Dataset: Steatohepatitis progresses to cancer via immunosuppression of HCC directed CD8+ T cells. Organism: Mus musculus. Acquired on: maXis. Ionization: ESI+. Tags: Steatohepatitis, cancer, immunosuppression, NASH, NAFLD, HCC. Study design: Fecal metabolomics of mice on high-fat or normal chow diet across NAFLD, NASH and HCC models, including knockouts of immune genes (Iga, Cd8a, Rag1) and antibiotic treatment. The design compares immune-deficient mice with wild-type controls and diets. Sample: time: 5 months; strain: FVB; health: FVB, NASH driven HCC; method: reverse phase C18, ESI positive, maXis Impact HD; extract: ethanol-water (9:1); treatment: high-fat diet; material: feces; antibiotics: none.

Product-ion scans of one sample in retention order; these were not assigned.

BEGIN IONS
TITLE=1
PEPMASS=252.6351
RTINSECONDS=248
117.0705 11
119.0856 11
121.0612 11
122.0648 9
135.0450 24
137.0561 10
138.0590 16
140.0868 9
147.1145 15
156.0755 12
157.0655 11
164.0482 12
172.0805 15
179.1007 22
180.0823 17
189.0801 13
191.0968 12
199.1078 10
205.1021 26
210.1048 13
211.1009 11
214.1133 35
223.1150 39
231.1203 11
232.1180 17
233.1120 18
233.1523 26
234.1751 11
241.0951 13
241.1270 69
242.1859 12
249.1142 12
250.1306 100
251.1287 32
END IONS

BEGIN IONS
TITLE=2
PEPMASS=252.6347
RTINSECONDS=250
107.0468 5
121.0691 4
137.0603 100
138.0652 12
139.0089 6
145.1002 5
159.1135 6
161.0547 5
167.0835 4
178.0663 6
185.0562 4
189.0859 5
205.1209 5
208.0867 5
214.1079 4
217.1196 3
219.0809 5
231.0851 6
232.1256 4
233.0274 5
233.1503 6
235.1313 26
236.1388 8
237.1525 3
240.1180 4
241.1236 9
242.0924 5
242.1401 8
250.1305 29
251.0877 6
END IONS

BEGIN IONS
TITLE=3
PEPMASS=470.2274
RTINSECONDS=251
117.0730 6
119.0849 6
134.0972 6
147.0798 6
147.1167 7
149.0959 6
149.1304 7
152.1201 6
156.0779 11
159.1149 6
162.0901 6
180.0995 8
240.1240 6
243.1501 7
290.0816 6
322.1789 6
340.1915 8
345.1025 10
345.1424 100
346.1470 20
371.2601 10
387.2477 6
429.2506 8
430.2671 8
436.1927 6
450.2925 9
451.2787 6
451.3324 8
452.2223 8
453.3012 8
454.2267 12
467.2333 6
467.2877 21
468.2167 10
468.3046 57
470.2245 81
END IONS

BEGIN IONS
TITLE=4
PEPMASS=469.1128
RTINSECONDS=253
123.0451 6
302.0440 3
303.0486 100
304.0524 18
345.1431 26
346.1480 7
466.2907 5
467.2861 3
469.1140 50
END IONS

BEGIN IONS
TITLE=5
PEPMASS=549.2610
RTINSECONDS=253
121.0653 5
124.0412 3
133.0647 30
135.0460 4
145.1017 5
161.0977 4
163.0381 100
164.0406 16
189.0841 3
199.1436 3
238.0900 3
261.1210 3
271.1108 4
302.1422 5
313.1091 20
314.1142 6
319.2453 4
337.2553 7
389.1716 3
412.2887 10
413.2709 5
429.3178 3
430.2915 6
431.3078 3
432.3195 4
449.3013 4
486.1543 3
529.2725 4
532.2520 4
541.8528 3
546.2370 5
546.2737 7
546.2951 8
546.3687 6
547.2763 8
549.2601 78
END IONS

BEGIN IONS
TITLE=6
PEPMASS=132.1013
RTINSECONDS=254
86.0966 49
104.0093 4
113.9617 9
132.0997 100
END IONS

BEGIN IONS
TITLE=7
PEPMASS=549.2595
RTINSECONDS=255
104.0536 8
105.0682 5
115.0811 5
133.0661 13
135.0463 5
136.1542 5
149.0590 6
159.1171 6
163.0378 100
164.0413 20
170.0592 6
187.1106 8
195.0609 7
199.1491 5
211.1421 6
229.1473 6
237.1663 5
263.1389 6
266.1636 5
303.1545 5
313.1063 20
340.1569 5
414.3057 5
429.2245 5
430.2908 6
433.2113 5
439.2251 5
468.3011 6
475.3346 6
512.2264 5
534.3178 7
546.2363 6
546.3496 5
547.2401 7
547.3146 20
549.2586 53
END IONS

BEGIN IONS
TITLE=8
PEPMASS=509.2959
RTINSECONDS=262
116.0699 3
133.0849 6
143.0844 2
145.0988 4
159.1143 5
175.0750 3
193.1579 3
205.1188 4
211.1825 3
213.1217 100
214.1259 9
215.1236 3
231.1791 3
237.1801 2
273.1828 3
310.2305 2
315.0537 3
331.0797 12
337.2492 5
338.2492 3
353.2561 2
355.2610 14
356.2674 4
373.2715 16
374.2731 5
391.2834 2
394.2359 4
395.2395 2
413.2654 18
414.2683 5
431.2761 4
471.2433 3
472.2586 2
474.3152 5
491.2809 2
492.3423 3
END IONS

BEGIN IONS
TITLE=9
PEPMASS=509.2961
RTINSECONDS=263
116.0711 4
126.0211 4
131.0837 3
135.1116 2
149.1288 2
159.1181 3
175.1468 3
213.1216 100
213.1658 2
214.1289 12
239.1795 2
241.1924 2
247.1680 2
331.0797 9
337.2513 4
355.2610 13
356.2656 3
373.2736 19
374.2726 3
391.2796 4
394.2339 5
413.2650 25
414.2574 6
471.2376 8
474.3209 4
506.2858 2
507.2700 2
509.2964 6
END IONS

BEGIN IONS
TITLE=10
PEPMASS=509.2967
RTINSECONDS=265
95.0871 3
105.0712 5
119.0868 4
121.1074 3
143.1063 3
145.0999 5
157.0993 5
159.1182 4
161.1362 4
173.1136 3
179.1039 4
181.1231 3
199.1459 8
213.1208 100
214.1256 8
297.1815 4
316.0494 4
319.2445 3
331.0854 4
337.2528 16
355.2591 34
356.2698 6
373.2297 4
373.2726 32
384.2537 4
394.2220 5
411.2470 33
412.2528 8
413.2641 45
414.2641 10
429.2576 10
453.2315 5
471.2355 7
495.2492 3
506.3215 3
507.2702 4
END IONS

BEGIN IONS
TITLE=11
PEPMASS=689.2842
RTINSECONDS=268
137.0607 3
180.1013 56
181.1055 3
203.1202 4
211.1221 3
227.1160 3
239.1174 6
269.1251 3
271.1457 3
291.1718 3
297.1206 4
299.1371 100
300.1401 29
303.1658 15
304.1709 5
305.1808 14
306.1920 3
325.1113 3
379.0972 3
397.1049 29
398.1058 5
442.2108 3
442.7069 4
464.2227 4
465.2221 7
562.1918 4
589.2996 21
590.3040 11
591.3162 63
592.3187 25
593.3235 7
671.2689 5
672.2692 4
687.2659 5
687.3646 4
687.7083 5
END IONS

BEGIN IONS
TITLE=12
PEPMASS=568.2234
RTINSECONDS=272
143.0854 3
177.0535 2
355.2628 3
373.2730 6
393.2083 15
394.2137 3
410.2134 2
411.2196 28
412.2211 9
429.2290 21
430.2371 7
447.2384 24
448.2413 6
449.2426 2
465.2534 4
466.2565 5
471.2654 2
509.1872 6
510.1865 2
518.3243 3
527.1987 59
528.2041 20
529.1932 3
529.2079 3
530.1960 3
531.1929 4
545.2075 100
546.2118 19
547.2057 10
549.2040 2
568.2225 3
END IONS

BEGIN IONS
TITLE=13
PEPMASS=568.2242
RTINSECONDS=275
83.0796 3
155.0900 2
193.0448 3
255.0914 3
303.1256 3
321.1425 3
349.1429 3
355.2670 5
356.2621 3
373.2729 4
393.2087 32
394.2099 9
410.2169 4
411.2184 68
412.2224 12
413.2359 4
429.2298 40
430.2309 8
447.2372 26
448.2397 3
451.2415 2
465.2503 10
466.2557 3
489.3156 3
509.1906 10
510.1880 4
527.0981 3
527.1965 66
528.1974 12
529.2039 4
531.2001 5
543.1885 3
545.2079 100
546.2129 19
548.2078 5
549.2081 5
END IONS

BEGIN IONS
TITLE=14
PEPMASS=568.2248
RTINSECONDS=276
175.1501 2
180.1010 4
187.0392 2
226.0635 2
303.1167 2
355.2650 5
356.2659 2
373.2607 2
393.2090 20
394.2171 4
411.2183 50
412.2221 10
413.2190 2
415.2149 2
429.2312 43
430.2390 4
447.2396 31
448.2408 8
449.2516 2
465.2531 7
491.1642 4
509.1866 6
527.1973 56
528.2004 12
529.1970 4
531.1894 3
545.1290 4
545.2068 100
546.2121 20
547.2119 7
END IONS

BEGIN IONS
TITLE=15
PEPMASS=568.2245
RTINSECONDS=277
79.0219 3
159.1163 3
175.1122 3
223.1340 3
301.1143 3
355.2571 4
355.2785 4
373.2141 4
373.2712 4
391.2841 3
393.2074 24
394.2126 7
411.2194 61
412.2261 11
413.2600 3
429.2285 35
430.2275 10
447.2416 30
448.2412 12
465.2483 10
466.2518 6
487.3103 5
491.1845 5
509.1843 13
510.1940 5
519.2844 5
527.1970 73
528.1611 3
528.2010 21
529.2068 7
545.2075 100
546.2112 21
547.1995 7
549.1986 3
566.3191 3
568.2192 3
END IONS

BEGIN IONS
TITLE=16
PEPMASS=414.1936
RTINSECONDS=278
95.0858 4
104.0730 4
111.0404 2
126.0908 2
130.0504 3
133.1028 2
135.0467 6
137.0580 3
142.0913 2
145.0955 3
153.0560 5
155.0666 2
159.1140 3
167.1072 2
169.0989 2
175.1542 2
177.0539 6
177.0894 73
178.0572 2
178.0932 19
179.0992 2
195.0997 100
196.1032 17
233.1490 3
251.1595 9
277.2206 4
295.1603 2
299.1942 2
358.8159 2
395.2087 3
397.1194 3
397.1854 2
398.3106 4
412.2072 2
412.2458 2
414.1988 4
END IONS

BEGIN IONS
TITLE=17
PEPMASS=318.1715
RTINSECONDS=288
81.0250 26
83.0848 23
95.0916 28
99.0909 36
104.9950 20
111.0291 28
117.0724 24
121.0371 27
133.1027 26
146.0634 24
149.1332 21
154.1559 33
159.1173 32
163.1413 38
169.1056 74
187.1111 22
187.1478 21
188.0415 22
214.1811 50
215.0806 25
215.1835 23
228.2353 31
245.1578 30
258.1522 65
270.2115 23
275.0687 22
299.2305 45
300.1595 50
300.2615 25
301.1435 46
301.2103 32
303.1181 37
309.1400 35
316.1686 23
316.2849 44
318.1701 100
END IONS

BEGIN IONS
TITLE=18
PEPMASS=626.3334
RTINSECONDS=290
126.0223 67
127.0247 7
131.0839 6
161.1309 6
180.1011 6
201.1696 6
206.0799 5
207.0782 6
209.1316 6
238.0739 100
239.0738 5
253.1917 7
254.2009 8
271.2033 8
301.1530 12
303.1741 7
325.1136 7
333.1466 8
335.2287 11
353.2473 16
354.2576 9
371.2566 24
500.2320 6
545.2994 6
562.3143 7
587.2338 6
588.2254 6
590.3201 15
590.3721 6
608.3271 25
609.3411 13
623.0347 8
623.2970 10
623.3547 7
624.3093 12
626.3378 17
END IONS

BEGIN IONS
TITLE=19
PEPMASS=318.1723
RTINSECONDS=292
85.0655 6
91.0545 7
95.0494 6
105.0703 7
119.0823 6
121.1020 7
130.0590 7
154.1644 9
169.1060 7
172.1649 12
176.0815 7
177.0570 11
189.0919 8
199.1087 14
207.1688 7
209.1324 8
212.1469 10
214.1794 17
216.1494 7
228.1647 7
228.1966 7
237.1800 7
247.1108 7
257.1589 10
258.1551 8
259.1656 7
262.2538 7
271.1725 10
272.1673 15
272.1914 7
274.1762 9
298.2199 10
299.2301 10
300.1481 8
301.1583 9
318.1715 100
END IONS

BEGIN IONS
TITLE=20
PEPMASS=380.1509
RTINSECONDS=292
109.1011 3
116.0150 5
120.0124 4
130.0487 11
133.0963 2
135.1168 2
145.0656 3
145.1019 2
162.0207 100
164.0189 3
177.0369 4
199.1105 11
219.0790 6
231.0832 6
233.0995 2
249.0857 4
308.2162 2
320.1342 4
362.1384 16
363.1494 4
364.1417 2
380.1516 8
END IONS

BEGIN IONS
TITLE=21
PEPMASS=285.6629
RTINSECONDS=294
105.0699 10
119.0148 7
130.8516 9
131.0865 11
140.0633 10
146.0601 7
159.1369 8
161.1290 9
177.0643 9
178.1023 9
183.0866 24
184.0946 12
190.0910 10
191.1022 9
196.0897 8
200.1205 13
205.1136 9
206.1109 39
215.1185 54
219.1351 8
224.1239 48
225.1249 9
233.0823 8
233.1304 32
233.8239 8
242.1327 27
245.1382 7
251.1410 100
253.1857 7
254.1424 9
260.1426 63
261.1396 10
263.1476 13
271.1169 14
272.1557 64
274.1549 8
END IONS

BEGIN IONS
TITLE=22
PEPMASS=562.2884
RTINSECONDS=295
75.0282 21
161.0866 12
199.1415 20
209.1344 12
211.1509 16
221.1363 12
259.1317 12
293.2119 12
319.2442 18
326.2404 12
337.2513 47
338.2533 17
339.2604 18
411.3017 16
428.2955 96
429.3075 18
430.3091 21
437.1082 15
446.3029 47
447.3085 23
448.3175 12
464.3190 100
464.7337 13
465.3220 31
472.2386 15
479.3174 13
482.3247 60
483.3368 31
484.3307 25
488.3326 14
518.3469 19
543.3318 18
557.2994 13
559.2626 26
560.2842 33
560.3223 20
END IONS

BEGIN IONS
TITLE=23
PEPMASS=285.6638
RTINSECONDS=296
81.0709 13
85.0687 6
104.9298 9
131.0813 9
167.0365 7
178.0959 12
182.0959 6
187.1006 7
190.0887 7
196.1137 8
197.1073 14
199.1006 10
200.1136 7
203.0608 8
205.1170 10
206.1153 23
215.1177 42
220.2681 7
223.1229 9
224.1231 94
228.0277 6
233.1303 100
242.1325 37
243.1357 9
244.1304 7
245.1315 25
250.1309 6
251.1402 46
252.0986 9
252.1850 7
253.1091 7
254.1396 12
260.1477 43
263.1460 22
272.1534 58
274.1516 11
END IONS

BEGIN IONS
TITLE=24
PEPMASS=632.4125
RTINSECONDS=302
126.0219 9
153.0562 9
159.1022 10
173.1324 14
189.1279 8
239.0872 8
247.1643 9
275.1973 11
303.1698 18
313.2175 8
355.2632 64
356.2650 35
373.2702 27
374.2758 15
411.2210 17
429.2296 33
435.2434 9
445.2079 16
447.2395 48
448.2522 13
463.2347 17
465.2485 50
466.2484 10
467.2478 11
468.2465 9
481.2663 14
483.2633 11
614.3806 9
614.9050 12
623.9063 13
629.2614 9
629.3148 9
630.3445 12
630.3802 11
630.4850 8
632.4144 100
END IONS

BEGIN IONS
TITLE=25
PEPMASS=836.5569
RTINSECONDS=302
159.1174 8
353.2368 8
354.2505 6
355.2627 58
356.2655 8
371.2566 12
373.2728 37
374.2738 11
375.2744 6
389.2704 13
411.2268 8
424.2670 5
425.2598 6
425.2901 9
427.2465 6
428.2127 7
429.2552 23
430.2284 9
431.2756 100
432.2792 23
433.2800 6
445.2174 7
447.2393 27
465.2523 34
466.2530 7
481.2470 5
483.2607 7
623.4099 6
631.3986 8
631.9097 7
632.4150 33
632.9166 39
633.4213 7
633.9210 6
820.4990 8
836.5516 36
END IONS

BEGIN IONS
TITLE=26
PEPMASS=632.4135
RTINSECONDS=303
157.0994 15
159.1148 21
161.1350 20
181.0862 12
195.1312 14
213.1628 14
310.1840 13
327.1750 12
337.2506 12
339.2072 12
353.2429 21
355.2633 100
356.2651 33
357.1789 14
373.2728 78
374.2668 15
391.2836 13
411.2223 13
427.2119 21
429.2307 50
445.2274 35
447.2419 76
463.2359 24
465.2541 51
466.2673 21
481.2483 40
482.2441 15
483.2542 26
605.3937 13
614.3907 12
614.8890 12
615.3245 15
629.3209 14
629.3527 20
630.3842 28
632.4158 87
END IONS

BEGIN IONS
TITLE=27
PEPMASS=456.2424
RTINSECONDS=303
121.0995 18
133.0993 18
135.0787 11
135.1169 12
137.0995 12
162.0248 13
175.1073 14
197.1288 18
199.1465 11
214.1141 13
226.1679 11
234.1125 16
235.1392 11
239.1762 12
244.1000 11
257.1478 11
277.2144 15
280.2289 11
317.2230 12
344.2245 19
355.2513 14
362.2284 100
373.1699 11
399.2242 12
408.2425 23
409.1844 14
417.2915 12
427.1917 16
432.1420 13
436.2765 16
438.2215 12
445.2030 11
453.3312 30
454.2175 19
454.3016 20
456.2411 80
END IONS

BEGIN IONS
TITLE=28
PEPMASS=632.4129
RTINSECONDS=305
121.0173 9
135.1182 11
145.0221 9
159.1151 13
181.1205 23
193.1239 11
247.1261 10
270.9166 9
273.1835 12
303.1685 16
347.1223 11
355.2639 100
356.2610 24
373.2750 84
374.2702 10
409.2003 9
411.2176 20
427.2066 16
431.2262 10
431.2557 9
445.2273 20
447.2397 19
448.2416 19
463.2480 10
465.2543 35
481.2455 21
484.2573 15
596.3984 9
614.4023 14
617.3212 9
622.4089 13
629.3354 12
629.3765 15
630.3524 16
630.3992 14
632.4166 37
END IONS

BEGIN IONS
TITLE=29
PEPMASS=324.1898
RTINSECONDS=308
107.0829 7
122.0841 5
123.0540 5
123.1139 4
133.0679 5
135.1123 6
145.0603 4
151.0517 15
151.1457 4
154.0291 6
163.1513 5
165.0885 5
187.1474 4
192.2262 4
193.0529 4
193.0952 35
193.1615 4
194.1146 5
206.1559 5
208.0811 4
216.0541 4
219.1318 5
220.1014 4
225.0670 5
233.1491 4
251.1582 4
253.2435 4
269.2282 4
270.1313 5
278.1377 5
278.1841 15
289.1715 7
290.6847 4
305.1688 6
321.7654 4
324.1899 100
END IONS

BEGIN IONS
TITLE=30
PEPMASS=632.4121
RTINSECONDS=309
121.0998 3
149.1324 2
159.1158 2
187.1045 2
303.1654 3
337.2503 3
339.2062 2
353.2454 3
355.2623 10
356.2679 2
364.1848 2
373.2707 8
374.2764 5
403.2159 3
411.2141 6
419.2597 2
429.2303 7
430.2307 4
437.2743 2
445.2292 2
446.2678 2
447.2406 35
448.2445 6
449.2452 3
465.2516 7
594.3906 2
605.4065 2
605.8911 3
612.4149 2
614.3970 2
623.4158 5
623.9109 2
624.4088 2
629.3071 2
630.3904 2
632.4139 100
END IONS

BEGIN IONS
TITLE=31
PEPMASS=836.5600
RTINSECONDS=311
353.2492 4
355.2609 9
356.2656 2
371.2562 3
373.2712 6
389.2671 11
390.2715 3
391.2822 4
407.2773 3
425.2910 3
426.3230 5
429.2317 3
431.2765 100
432.2790 17
433.2791 2
447.2411 9
449.2848 3
465.2504 3
624.4169 2
632.4148 38
632.9152 33
633.4154 14
633.9130 6
836.5479 6
END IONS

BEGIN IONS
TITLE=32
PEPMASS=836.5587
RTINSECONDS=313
159.1160 3
337.2449 2
353.2484 6
355.2629 13
356.2645 3
371.2563 3
373.2701 7
374.2766 3
389.2676 10
391.2823 3
407.2775 5
411.2191 2
425.2858 2
426.3144 6
427.3222 3
429.2311 5
430.2343 3
431.2751 100
432.2785 26
447.2427 12
448.2434 3
465.2510 4
632.4139 54
632.9156 36
633.4164 15
633.9171 7
634.4128 2
836.5552 6
END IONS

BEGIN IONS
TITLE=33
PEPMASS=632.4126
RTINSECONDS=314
121.1013 2
135.1180 2
143.0840 2
147.1188 4
159.1240 4
193.1215 4
199.1488 3
249.1829 2
327.1727 4
333.1293 3
337.2485 3
355.2633 24
356.2700 3
373.2706 11
391.2811 4
401.2627 3
410.2561 4
411.2143 10
429.2292 14
430.2057 3
430.2370 6
444.4025 2
447.2395 38
448.2432 13
465.2508 16
466.2602 3
483.2607 5
605.4064 5
605.8961 5
612.3938 2
614.5988 2
614.9040 3
623.3976 4
623.8650 3
630.3450 3
632.4130 100
END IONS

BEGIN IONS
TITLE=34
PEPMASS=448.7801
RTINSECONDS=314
95.0848 10
133.1030 11
147.1160 7
159.1119 14
163.1127 6
166.1287 8
171.1007 6
173.1082 8
196.1236 10
219.1460 9
241.0851 9
277.2144 8
318.1435 6
337.2542 7
355.2632 22
356.2700 17
383.2499 6
393.2782 6
410.2586 16
411.2154 6
411.2814 9
413.3069 9
419.2667 17
419.7562 11
428.2690 16
428.7677 11
429.2276 27
430.2312 10
431.2400 10
436.7632 7
437.2721 38
437.7764 41
446.2204 8
446.2759 100
446.7798 52
447.2431 59
END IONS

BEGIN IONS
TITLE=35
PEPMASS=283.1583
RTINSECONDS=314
81.0710 7
155.0666 4
159.0323 5
174.0808 4
189.0806 4
190.9971 4
196.0959 4
200.1110 6
201.1293 5
202.1086 5
205.1189 4
206.0935 7
206.1131 11
214.8792 6
215.1195 66
223.1185 5
224.0691 4
224.1252 100
230.1665 5
233.1282 37
235.0865 6
241.1308 6
242.1331 16
245.1409 4
251.1383 13
253.1120 4
254.1462 4
260.1489 6
263.1452 15
269.1060 10
272.1453 8
274.1524 15
278.1068 4
283.1570 10
END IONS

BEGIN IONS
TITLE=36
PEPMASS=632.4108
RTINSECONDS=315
133.0999 2
149.1308 2
157.0989 2
159.1183 5
175.1479 3
180.0979 2
185.1299 3
193.1263 2
207.1385 3
239.0491 2
353.2484 2
355.2600 12
356.1873 2
356.2607 4
373.2676 5
391.2788 4
411.2160 6
411.2498 2
418.2463 3
419.2646 3
427.7542 3
428.2868 2
429.2293 10
430.2322 2
446.2737 2
447.2374 15
448.2429 9
465.2505 5
483.2603 4
605.4028 4
606.3999 2
612.3742 2
614.9012 3
623.3939 3
629.3599 3
632.4147 100
END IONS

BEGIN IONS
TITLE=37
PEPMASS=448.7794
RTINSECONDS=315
123.1197 7
131.0849 16
135.1183 18
145.0998 21
147.1186 8
159.1171 29
168.1000 8
245.1449 10
251.1690 9
273.1436 8
289.1446 7
334.2773 7
349.2074 9
355.2602 29
371.2712 9
373.2725 12
385.2401 7
393.2742 10
405.2211 10
410.2573 16
410.7611 22
411.2138 27
413.3018 13
419.2684 13
427.2623 18
428.2783 8
428.7687 12
429.2300 20
430.2365 10
437.2749 51
437.7740 31
446.0845 7
446.2277 12
446.2802 100
446.7777 32
447.2418 68
END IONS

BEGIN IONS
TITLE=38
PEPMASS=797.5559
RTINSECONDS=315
180.1011 3
185.1333 3
207.1384 3
211.1442 3
213.1623 3
229.1578 3
241.1579 2
252.1898 2
270.1950 2
271.1671 3
301.2157 3
335.2346 3
353.2460 39
354.2487 11
355.2585 11
356.2695 4
367.2537 2
371.2576 100
372.2613 29
373.2685 18
374.2730 4
376.2166 3
389.2637 26
390.2691 6
391.2422 2
391.2818 8
392.2897 3
394.2279 3
438.2355 3
END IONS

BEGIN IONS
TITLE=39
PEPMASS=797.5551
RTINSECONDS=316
147.1163 2
159.1143 2
173.1306 2
195.1340 3
245.1524 3
259.1718 2
295.1398 2
298.1886 2
301.2072 3
307.2380 2
317.2209 4
335.2392 3
337.2514 3
353.2460 31
354.2487 9
355.2621 18
371.2557 100
372.2193 2
372.2607 29
373.2701 17
386.2317 2
389.2661 34
390.2727 8
391.2811 10
392.2895 5
431.2798 2
END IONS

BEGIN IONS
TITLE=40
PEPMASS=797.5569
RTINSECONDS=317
135.1156 3
161.1336 3
175.1120 6
177.1341 3
185.1259 3
237.1568 3
251.1757 3
253.1979 4
259.1708 3
285.1870 3
293.1965 3
301.2137 5
302.2179 3
309.1158 4
337.2523 5
353.2442 30
354.2473 10
355.2612 11
371.2575 100
372.2594 25
373.2732 21
374.2761 3
385.1935 3
387.2498 3
389.1859 3
389.2684 20
390.2766 7
391.2177 6
391.2814 9
392.2879 5
393.1895 3
407.2834 3
436.2348 4
440.2324 3
442.2094 3
613.3403 3
END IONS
